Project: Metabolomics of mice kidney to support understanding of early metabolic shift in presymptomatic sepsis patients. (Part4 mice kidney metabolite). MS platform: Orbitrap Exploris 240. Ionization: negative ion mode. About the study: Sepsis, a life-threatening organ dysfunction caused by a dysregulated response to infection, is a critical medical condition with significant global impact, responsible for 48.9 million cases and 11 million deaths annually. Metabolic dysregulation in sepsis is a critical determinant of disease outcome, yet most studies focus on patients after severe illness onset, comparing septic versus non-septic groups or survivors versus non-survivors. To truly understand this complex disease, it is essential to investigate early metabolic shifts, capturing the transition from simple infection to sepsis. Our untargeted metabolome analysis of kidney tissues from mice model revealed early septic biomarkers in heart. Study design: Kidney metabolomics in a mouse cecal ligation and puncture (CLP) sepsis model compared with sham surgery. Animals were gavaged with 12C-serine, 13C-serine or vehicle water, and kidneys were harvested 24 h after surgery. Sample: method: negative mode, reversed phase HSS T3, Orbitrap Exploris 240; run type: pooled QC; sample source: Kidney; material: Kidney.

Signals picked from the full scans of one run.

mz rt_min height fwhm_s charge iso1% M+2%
279.148 6.69 1.7e5 3 - - -
709.911 6.69 1.7e5 3 2 75 -
368.036 6.69 1.6e5 5 - - -
414.261 6.69 1.6e5 3 - - -
379.146 6.69 1.6e5 3 - - -
384.100 6.69 1.5e5 3 - - -
529.299 6.69 1.4e5 3 - - -
386.099 6.69 1.3e5 3 - - -
411.084 6.69 1.2e5 3 - - -
342.088 6.69 1.2e5 3 - - -
199.181 6.69 1.1e5 3 - - -
414.167 6.69 1.1e5 3 - - -
540.262 6.69 1.0e5 3 - - -
369.044 6.69 1.0e5 3 - - -
372.099 6.69 9.8e4 3 - - -
563.233 6.69 9.6e4 3 - - -
370.033 6.69 9.3e4 3 - - -
283.083 6.69 8.5e4 3 - - -
489.027 6.69 8.3e4 3 - - -
754.375 6.69 7.7e4 3 - - -
335.064 6.69 7.6e4 3 - - -
371.041 6.69 7.5e4 3 - - -
394.198 6.69 7.2e4 3 - - -
348.193 6.69 6.7e4 6 - - -
540.108 6.69 6.6e4 3 - - -
293.114 6.69 6.6e4 3 - - -
456.081 6.69 6.5e4 3 - - -
539.291 6.70 4.2e5 3 - - -
364.188 6.70 3.9e5 5 - - -
261.124 6.70 3.7e5 3 1 15 -
559.260 6.70 2.0e5 3 - - -
689.446 6.70 2.0e5 3 - - -
487.109 6.70 1.8e5 3 - - -
481.244 6.70 1.5e5 3 - - -
791.906 6.70 1.5e5 3 2 115 -
409.091 6.70 1.4e5 3 - - -
373.115 6.70 1.2e5 3 - - -
366.180 6.70 1.2e5 3 - - -
458.262 6.70 1.1e5 3 - - -
436.111 6.70 1.1e5 3 - - -
419.121 6.70 1.0e5 3 - - -
627.296 6.70 8.6e4 3 - - -
572.256 6.70 8.1e4 3 - - -
389.186 6.70 7.6e4 3 - - -
444.196 6.71 4.9e5 3 1 16 -
503.179 6.71 2.1e5 3 - - -
425.163 6.71 1.6e5 3 - - -
428.252 6.71 1.5e5 3 - - -
440.035 6.71 1.3e5 3 - - -
517.325 6.71 1.3e5 3 - - -
334.123 6.71 1.3e5 3 - - -
202.109 6.71 1.2e5 3 - - -
445.267 6.71 1.1e5 3 - - -
286.177 6.71 8.8e4 3 - - -
530.248 6.71 8.7e4 3 - - -
321.156 6.71 6.9e4 5 - - -
676.295 6.72 2.3e5 3 1 30 -
392.183 6.72 1.2e5 6 - - -
830.442 6.72 7.5e4 3 - - -
542.243 6.72 7.2e4 3 - - -
431.194 6.72 6.6e4 3 - - -
225.008 6.73 4.0e5 7 - - -
405.251 6.73 3.8e5 3 1 21 -
404.192 6.73 3.3e5 3 - - -
371.230 6.73 2.7e5 3 1 14 -
518.335 6.73 2.2e5 3 - - -
797.416 6.73 1.9e5 3 1 37 -
341.935 6.73 1.5e5 5 1 21 -
685.390 6.73 9.1e4 3 - - -
357.011 6.73 9.0e4 5 - - -
331.907 6.73 7.8e4 4 - - -
573.326 6.73 6.9e4 3 - - -
131.071 6.73 6.7e4 3 - - -
259.130 6.74 3.8e5 3 - - -
334.177 6.74 2.9e5 3 1 19 -
350.172 6.74 2.4e5 3 - - -
604.297 6.74 1.9e5 3 1 32 -
526.281 6.74 1.6e5 3 - - -
553.299 6.74 1.2e5 3 - - -
536.309 6.74 1.1e5 3 - - -
803.479 6.74 1.1e5 3 - - -
384.156 6.74 8.7e4 3 - - -
492.197 6.75 3.1e5 3 1 29 15
215.093 6.75 2.7e5 3 - - -
414.180 6.75 2.6e5 3 - - -
598.300 6.75 1.9e5 2 - - -
424.209 6.75 1.6e5 3 - - -
656.367 6.75 1.6e5 3 - - -
357.128 6.75 1.2e5 3 - - -
486.257 6.75 1.2e5 3 - - -
378.203 6.75 1.1e5 3 - - -
320.162 6.75 9.7e4 3 - - -
207.012 6.75 9.4e4 3 - - -
403.199 6.75 9.2e4 3 - - -
452.238 6.75 8.3e4 3 - - -
416.177 6.75 8.1e4 3 - - -
442.268 6.75 7.6e4 3 - - -
384.250 6.75 7.3e4 3 - - -
570.274 6.75 7.2e4 5 - - -
158.082 6.75 6.6e4 9 - - -
